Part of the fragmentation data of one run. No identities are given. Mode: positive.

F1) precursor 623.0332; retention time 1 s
S, above 40% of base peak	623.034 540.008 477.990
M, 10-40%	558.023 541.009 393.972 391.981 415.975 475.997 351.960 290.934 455.990 331.955 540.127 373.967 413.975 205.962 493.994 457.001 414.961 333.955 353.966 101.990 124.997 316.945 352.944
W, below 10%	260.866 420.850 477.781 329.959 343.943 511.500 407.376 309.958 478.985 477.003

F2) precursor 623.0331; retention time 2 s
S, above 40% of base peak	623.031 540.008
M, 10-40%	558.017 477.990 475.993 415.972 541.010 455.985 393.971 331.950 413.985 267.943 351.959 311.945 457.982
W, below 10%	270.983 251.220 275.207 318.955 329.961 268.952 312.006 366.821 558.091 245.931 395.966 246.930 125.992 478.987 247.993 602.026 204.979 371.974 414.952 353.956 247.933

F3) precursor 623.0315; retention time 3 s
S, above 40% of base peak	623.033 540.006 558.014 477.994 393.970
M, 10-40%	475.989 289.943 250.922 455.989 434.969 413.980 478.980 331.957 245.943 290.010 290.931 396.957 188.008 311.953 395.965 353.958
W, below 10%	415.978 291.987 291.939 270.996 475.754 398.244 542.037 246.925 332.968 334.926 612.065 247.932 457.987 396.014 225.985

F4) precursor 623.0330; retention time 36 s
S, above 40% of base peak	540.007 623.031
M, 10-40%	475.993 477.990 558.024 455.985 415.981 289.943
W, below 10%	413.980 287.949 371.968 393.972 331.953 457.989 221.993 546.563 266.937 370.944 228.980 70.954 112.049 244.933 392.989 353.976 414.960 478.973 476.060 312.046 351.962 333.950 327.965 247.939 541.020 329.963 496.007 336.943

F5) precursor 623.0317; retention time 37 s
S, above 40% of base peak	540.008 623.034
M, 10-40%	477.990 558.015 455.986 393.975 413.979 269.928 559.022 331.952 270.980 541.009 475.989 351.959 457.980
W, below 10%	288.934 478.981 291.997 416.966 352.951 155.085 353.962 394.967 521.038 186.865 174.049 540.122 229.920 239.826 480.002 233.011 414.972 100.958 456.984 250.976 310.007

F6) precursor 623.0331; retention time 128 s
S, above 40% of base peak	623.031 540.008 477.997
M, 10-40%	351.959 125.994 558.018 541.017 478.980 331.958 393.976 540.102 394.961 478.044 311.947 290.931 228.979 456.070 286.992 245.936 309.967 475.996 288.931 373.967 455.989 371.970 538.009 539.564 350.957 413.983 422.916 336.952
W, below 10%	227.995 334.948 361.681 414.966 268.925

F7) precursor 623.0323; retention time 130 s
S, above 40% of base peak	623.033 540.008 477.991
M, 10-40%	541.010 475.991 393.973 558.018 415.978 413.973 353.957 291.937 274.937 290.935 371.965 476.995 416.964 562.190 455.990 558.116 329.970 458.000 49.024
W, below 10%	373.969 309.949 391.966 540.072 289.949 332.943 272.930 333.952 449.522 105.985 352.942 559.009 541.107 607.863

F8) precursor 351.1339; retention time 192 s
S, above 40% of base peak	176.071
M, 10-40%	159.068 130.064 177.079 114.040 144.092
W, below 10%	174.094 169.007 118.061 333.121 106.067 124.941 134.061 136.061 149.030 150.129 185.000 132.034 203.062 293.129 192.047 116.048 178.111 274.123 135.059 158.087 160.048 175.827 180.072 152.087 175.031 285.095 151.017 212.072 262.101 163.001

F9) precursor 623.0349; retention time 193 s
S, above 40% of base peak	623.034 540.008 558.027
M, 10-40%	413.979 393.970 477.990 455.995 475.999 289.948 331.952 541.005 415.978 416.976 291.939 351.958 457.992 290.935 304.957 246.925 352.948 279.030 478.997 195.142 279.146
W, below 10%	183.088 290.966 239.015 525.659 274.935 311.336 122.058 160.045 183.953 279.103 397.911 287.032

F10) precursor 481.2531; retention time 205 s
S, above 40% of base peak	252.122
M, 10-40%	139.038 155.082 253.127
W, below 10%	213.089 197.093 298.219 181.060 166.135 190.118 221.173 112.078 254.802 351.109 254.145 295.093 258.112 327.032 209.863 382.130 149.021 202.109 286.110 419.228 129.074 168.142 240.048 249.110 293.101 314.201 170.099 211.100 191.021 240.100 84.088 139.148

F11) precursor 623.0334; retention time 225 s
S, above 40% of base peak	623.031 540.004
M, 10-40%	393.971 558.021 269.942 455.988 415.978 353.961 333.963 411.983 394.970 477.987 378.034 416.964 475.991 377.049 351.963 541.012 413.977 309.960 354.950 87.997 372.961
W, below 10%	437.178 409.191 519.992 273.045 163.120 560.015 331.969 454.055 329.958 343.147 512.295 292.926 328.115

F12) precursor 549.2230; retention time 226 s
S, above 40% of base peak	286.108
M, 10-40%	139.037 268.092 287.111
W, below 10%	84.059 243.048 261.168 185.087 351.240 93.925 494.001 65.017 191.791 326.895 142.067 230.092 352.082 511.005 183.088 356.058 293.129 308.089 246.101 476.318 213.095 441.988 347.102 184.098 211.083 224.074 285.132 411.031 488.239 533.215 170.060 239.091

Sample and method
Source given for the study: Homo sapiens
Instrument: maXis
Preparation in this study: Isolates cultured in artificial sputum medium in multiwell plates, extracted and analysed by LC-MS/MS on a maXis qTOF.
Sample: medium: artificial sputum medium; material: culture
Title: CF Strains ASM Media
